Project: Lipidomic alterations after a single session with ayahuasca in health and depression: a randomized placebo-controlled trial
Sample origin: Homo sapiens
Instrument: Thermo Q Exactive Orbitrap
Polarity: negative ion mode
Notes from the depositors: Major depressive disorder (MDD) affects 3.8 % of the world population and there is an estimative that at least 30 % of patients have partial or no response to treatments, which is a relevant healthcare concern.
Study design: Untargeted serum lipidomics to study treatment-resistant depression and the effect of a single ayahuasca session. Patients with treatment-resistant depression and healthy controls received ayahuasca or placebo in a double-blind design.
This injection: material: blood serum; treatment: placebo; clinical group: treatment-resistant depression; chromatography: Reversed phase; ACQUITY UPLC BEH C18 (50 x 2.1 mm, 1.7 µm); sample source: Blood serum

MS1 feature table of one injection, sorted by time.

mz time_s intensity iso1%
394.980 626 4.3e5 -
291.008 626 3.9e5 -
408.870 626 3.7e5 -
256.946 626 3.6e5 -
804.263 626 3.0e5 -
825.308 626 2.3e5 -
338.914 626 2.2e5 -
343.176 626 2.2e5 -
202.997 626 2.1e5 -
412.951 627 4.0e5 -
428.915 627 3.6e5 -
183.033 627 2.6e5 -
359.208 627 2.5e5 -
157.051 627 2.5e5 -
537.678 627 1.8e5 -
257.052 627 1.8e5 -
418.968 627 3.8e5 -
156.944 627 3.4e5 -
376.892 627 2.7e5 -
465.431 627 2.6e5 -
534.821 627 2.3e5 -
520.242 628 4.8e5 -
592.575 628 4.6e5 -
550.840 628 3.9e5 -
804.576 628 3.2e5 -
209.004 628 3.2e5 -
334.993 628 2.9e5 -
828.283 628 2.8e5 -
275.026 628 2.3e5 -
360.017 628 2.2e5 -
537.018 628 1.9e5 -
264.161 628 1.8e5 -
660.373 628 1.8e5 -
124.849 628 1.8e5 -
635.324 629 4.6e5 44
603.252 629 4.3e5 58
141.011 629 4.1e5 -
350.850 629 3.7e5 -
767.287 629 3.6e5 -
572.877 629 3.0e5 -
950.611 629 3.0e5 -
596.526 629 3.0e5 -
544.232 629 2.4e5 -
765.341 629 4.6e5 67
235.954 629 3.9e5 -
315.928 629 3.5e5 -
336.952 629 3.1e5 -
563.283 629 3.1e5 -
556.857 629 2.7e5 -
547.261 629 2.4e5 -
603.325 629 2.3e5 -
378.985 629 2.0e5 -
429.213 629 1.9e5 -
490.873 630 4.7e5 -
474.854 630 4.5e5 -
844.607 630 4.4e5 -
634.328 630 4.2e5 -
621.208 630 3.6e5 -
285.026 630 3.3e5 -
663.630 630 3.3e5 -
619.350 630 3.1e5 -
314.916 630 2.6e5 -
287.912 630 2.6e5 -
602.311 630 2.4e5 -
316.924 630 2.4e5 -
641.262 630 2.1e5 -
364.889 630 1.8e5 -
276.943 631 4.1e5 -
209.934 631 2.8e5 -
141.021 632 4.3e5 -
510.918 632 3.5e5 -
396.877 632 2.7e5 -
675.347 632 2.6e5 -
203.983 632 1.8e5 -
255.949 632 3.9e5 -
312.899 632 3.4e5 -
156.998 632 2.7e5 -
770.369 632 2.0e5 -
413.222 632 1.9e5 -
595.276 632 1.9e5 -
480.325 633 4.8e5 -
213.026 633 4.0e5 -
667.317 633 4.0e5 -
360.977 633 3.9e5 -
314.981 633 3.4e5 -
557.301 633 3.3e5 -
290.884 633 2.9e5 -
562.289 633 2.8e5 -
389.291 633 2.7e5 -
341.196 633 2.5e5 -
201.077 633 2.3e5 -
257.052 633 1.8e5 -
275.972 633 1.8e5 -
674.350 634 4.7e5 -
141.011 634 4.5e5 -
516.935 634 4.2e5 -
976.581 634 3.5e5 -
196.994 634 3.5e5 -
561.452 634 3.4e5 -
140.972 634 2.8e5 -
